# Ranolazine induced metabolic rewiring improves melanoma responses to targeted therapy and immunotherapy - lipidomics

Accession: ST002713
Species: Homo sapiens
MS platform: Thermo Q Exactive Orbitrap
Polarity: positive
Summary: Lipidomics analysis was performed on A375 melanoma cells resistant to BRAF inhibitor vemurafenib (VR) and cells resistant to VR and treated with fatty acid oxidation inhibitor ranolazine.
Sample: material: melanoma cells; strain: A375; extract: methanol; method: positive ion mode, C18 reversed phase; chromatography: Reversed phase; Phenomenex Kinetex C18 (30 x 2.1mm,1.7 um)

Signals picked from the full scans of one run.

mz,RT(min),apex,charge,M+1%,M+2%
893.7246,2.94,1.8e5,-,-,-
653.5504,2.94,1.8e5,-,-,-
854.6693,2.96,1.9e5,-,-,-
552.5349,2.96,1.6e5,-,-,-
784.6170,2.96,1.4e5,-,-,-
878.6687,2.96,9.2e4,-,-,-
1496.0944,2.98,3.1e5,1,71,-
1470.0815,2.98,2.6e5,1,82,-
629.5468,2.98,2.1e5,-,-,-
1474.1122,2.98,1.5e5,-,-,-
387.2893,2.98,1.1e5,-,-,-
237.1849,2.98,9.0e4,-,-,-
756.6350,3.00,3.2e5,-,-,-
852.6554,3.00,2.1e5,-,-,-
1448.1025,3.00,1.9e5,-,-,-
888.6478,3.00,1.7e5,-,-,-
625.5389,3.02,3.5e5,-,-,-
1005.8059,3.02,3.0e5,1,75,-
890.6655,3.02,2.2e5,-,-,-
285.2425,3.02,2.1e5,-,-,-
376.2330,3.02,1.1e5,-,-,-
550.6291,3.04,2.7e5,-,-,-
311.2581,3.04,1.9e5,-,-,-
874.6988,3.06,3.4e5,-,-,-
790.5633,3.06,8.3e4,-,-,-
636.5566,3.08,3.3e5,-,-,-
299.2582,3.08,8.0e4,-,-,-
892.6796,3.10,3.6e5,1,63,-
624.5579,3.10,1.8e5,-,-,-
624.2365,3.10,1.5e5,-,-,-
475.3015,3.10,1.4e5,-,-,-
589.5539,3.10,1.3e5,-,-,-
282.2791,3.10,1.1e5,-,-,-
576.5723,3.12,3.4e5,-,-,-
595.5299,3.12,2.8e5,-,-,-
826.6679,3.12,2.6e5,-,-,-
617.5123,3.12,2.3e5,-,-,-
147.1575,3.12,8.8e4,-,-,-
824.6972,3.14,3.0e5,-,-,-
876.6835,3.14,2.4e5,-,-,-
491.2969,3.14,1.1e5,-,-,-
479.2975,3.14,9.3e4,-,-,-
828.6858,3.17,3.1e5,1,45,-
808.6219,3.17,3.1e5,-,-,-
600.5567,3.17,3.0e5,1,50,-
819.6686,3.17,3.0e5,-,-,-
784.6234,3.17,2.7e5,-,-,-
565.5202,3.17,2.3e5,-,-,-
834.6372,3.17,2.2e5,-,-,-
1390.9775,3.17,2.1e5,-,-,-
894.6944,3.19,3.6e5,1,63,-
264.2682,3.19,3.6e5,-,-,-
829.7186,3.19,3.4e5,-,-,-
822.6743,3.19,3.1e5,1,48,-
838.7153,3.19,2.8e5,-,-,-
608.5984,3.19,2.7e5,-,-,-
547.4729,3.19,2.6e5,-,-,-
804.6394,3.19,2.5e5,-,-,-
918.6947,3.19,2.2e5,1,59,-
664.5872,3.19,1.8e5,-,-,-
879.7041,3.19,1.8e5,-,-,-
876.6474,3.19,1.6e5,-,-,-
896.7097,3.21,3.3e5,-,-,-
950.8024,3.21,3.2e5,-,-,-
852.6472,3.21,3.1e5,-,-,-
599.5044,3.21,2.7e5,-,-,-
858.6943,3.21,2.3e5,-,-,-
1469.0237,3.21,2.2e5,-,-,-
1392.9891,3.21,2.1e5,-,-,-
920.7101,3.21,2.0e5,-,-,-
435.2704,3.21,7.5e4,-,-,-
666.6036,3.23,3.3e5,-,-,-
1401.9800,3.23,2.9e5,-,-,-
670.6108,3.23,2.5e5,-,-,-
735.7347,3.23,2.1e5,-,-,-
786.6370,3.23,1.9e5,-,-,-
1451.9902,3.23,1.2e5,-,-,-
804.6834,3.25,2.9e5,-,-,-
1403.9941,3.25,2.7e5,1,82,-
856.7159,3.25,2.3e5,-,-,-
625.6323,3.25,1.8e5,-,-,-
843.7318,3.25,1.7e5,-,-,-
550.4918,3.25,1.2e5,-,-,-
563.5048,3.25,7.2e4,-,-,-
662.6450,3.27,3.0e5,-,-,-
1456.0251,3.27,2.5e5,1,95,56
589.5198,3.27,2.3e5,-,-,-
922.7257,3.27,1.9e5,-,-,-
565.5551,3.29,3.4e5,-,-,-
1406.0096,3.29,3.3e5,1,89,-
737.7502,3.29,2.1e5,-,-,-
1461.0513,3.29,1.5e5,-,-,-
369.3372,3.29,1.4e5,-,-,-
663.5320,3.29,8.9e4,-,-,-
265.2719,3.29,8.4e4,-,-,-
706.7455,3.29,7.1e4,-,-,-
908.7918,3.31,2.9e5,1,54,-
676.6608,3.31,2.8e5,-,-,-
880.7611,3.31,2.8e5,-,-,-
1476.0719,3.31,2.2e5,-,-,-
591.5355,3.31,1.9e5,-,-,-
1437.0511,3.31,1.3e5,-,-,-
664.6611,3.33,3.3e5,-,-,-
269.2269,3.33,2.9e5,-,-,-
858.7314,3.33,1.2e5,-,-,-
423.3841,3.36,8.0e4,-,-,-
283.2636,3.36,6.8e4,-,-,-
678.6768,3.38,2.1e5,-,-,-
636.6659,3.38,1.8e5,-,-,-
722.6669,3.38,1.7e5,-,-,-
223.0970,3.38,6.3e4,-,-,-
969.8361,3.40,2.5e5,1,65,-
278.1603,3.40,7.4e4,-,-,-
276.1448,3.40,6.2e4,-,-,-
245.1389,3.40,4.7e4,-,-,-
663.6291,3.42,2.1e5,-,-,-
425.3996,3.42,1.2e5,-,-,-
227.1645,3.42,4.1e4,-,-,-
268.1549,3.42,3.8e4,-,-,-
229.1075,3.44,5.8e4,-,-,-
173.1176,3.44,5.0e4,-,-,-
740.6774,3.47,1.2e5,-,-,-
866.7812,3.47,1.0e5,-,-,-
399.1784,3.47,5.9e4,-,-,-
199.1697,3.47,4.6e4,-,-,-
132.1438,3.47,4.3e4,-,-,-
224.1285,3.47,4.2e4,-,-,-
228.1599,3.47,4.0e4,-,-,-
726.6972,3.49,2.1e5,-,-,-
863.6930,3.49,2.0e5,1,58,-
752.7132,3.49,1.2e5,-,-,-
252.1600,3.49,4.1e4,-,-,-
154.0866,3.49,3.7e4,-,-,-
868.7399,3.51,1.5e5,-,-,-
287.1494,3.51,5.2e4,-,-,-
341.1594,3.51,4.5e4,-,-,-
353.1965,3.51,4.4e4,-,-,-
768.7076,3.53,3.2e5,1,52,-
844.7394,3.53,2.5e5,1,59,-
894.7545,3.53,2.5e5,-,-,-
1051.9144,3.53,1.8e5,-,-,-
920.7701,3.53,1.8e5,-,-,-
806.7239,3.53,1.7e5,-,-,-
186.1128,3.53,6.4e4,-,-,-
171.0655,3.53,5.3e4,-,-,-
521.4569,3.55,1.4e5,-,-,-
223.1696,3.55,6.6e4,-,-,-
910.7855,3.57,3.0e5,-,-,-
936.8007,3.57,1.9e5,-,-,-
196.1335,3.57,1.8e5,-,-,-
728.6342,3.57,1.4e5,-,-,-
813.6840,3.57,1.2e5,-,-,-
163.1120,3.57,9.5e4,-,-,-
309.2064,3.57,8.3e4,-,-,-
721.5882,3.60,3.4e5,-,-,-
939.8157,3.60,2.8e5,1,88,-
601.5192,3.60,2.2e5,-,-,-
418.2594,3.60,2.1e5,-,-,-
181.1225,3.60,2.0e5,-,-,-
1053.9277,3.60,1.7e5,-,-,-
370.3452,3.60,1.7e5,-,-,-
255.1594,3.60,1.3e5,-,-,-
374.2177,3.60,1.0e5,-,-,-
269.1751,3.60,1.0e5,-,-,-
175.1120,3.60,1.0e5,-,-,-
385.2226,3.60,9.2e4,-,-,-
419.3159,3.60,8.9e4,-,-,-
221.1176,3.60,8.7e4,-,-,-
381.2276,3.60,7.9e4,-,-,-
462.2704,3.60,7.6e4,-,-,-
941.8310,3.62,2.8e5,-,-,-
141.1388,3.62,2.6e5,-,-,-
137.0963,3.62,2.6e5,-,-,-
563.5037,3.62,2.3e5,-,-,-
221.2225,3.62,2.1e5,-,-,-
211.1331,3.62,2.0e5,-,-,-
215.1282,3.62,1.6e5,-,-,-
490.3378,3.62,1.1e5,-,-,-
474.3067,3.62,1.1e5,-,-,-
434.2391,3.62,1.1e5,-,-,-
908.7702,3.62,1.1e5,-,-,-
476.2858,3.62,1.1e5,-,-,-
285.1700,3.62,1.1e5,-,-,-
327.1807,3.62,1.0e5,-,-,-
311.2949,3.62,8.5e4,-,-,-
506.2970,3.62,8.0e4,-,-,-
131.1183,3.62,7.6e4,-,-,-
406.2441,3.62,7.4e4,-,-,-
177.0913,3.62,7.3e4,-,-,-
332.2071,3.62,6.8e4,-,-,-
242.1390,3.62,6.7e4,-,-,-
1291.2020,3.64,3.3e5,1,92,-
233.2265,3.64,2.9e5,-,-,-
884.8077,3.64,2.8e5,-,-,-
149.1326,3.64,2.8e5,-,-,-
215.1796,3.64,2.8e5,-,-,-
135.1169,3.64,2.7e5,-,-,-
591.5352,3.64,2.6e5,-,-,-
211.1936,3.64,2.6e5,-,-,-
179.1069,3.64,2.6e5,-,-,-
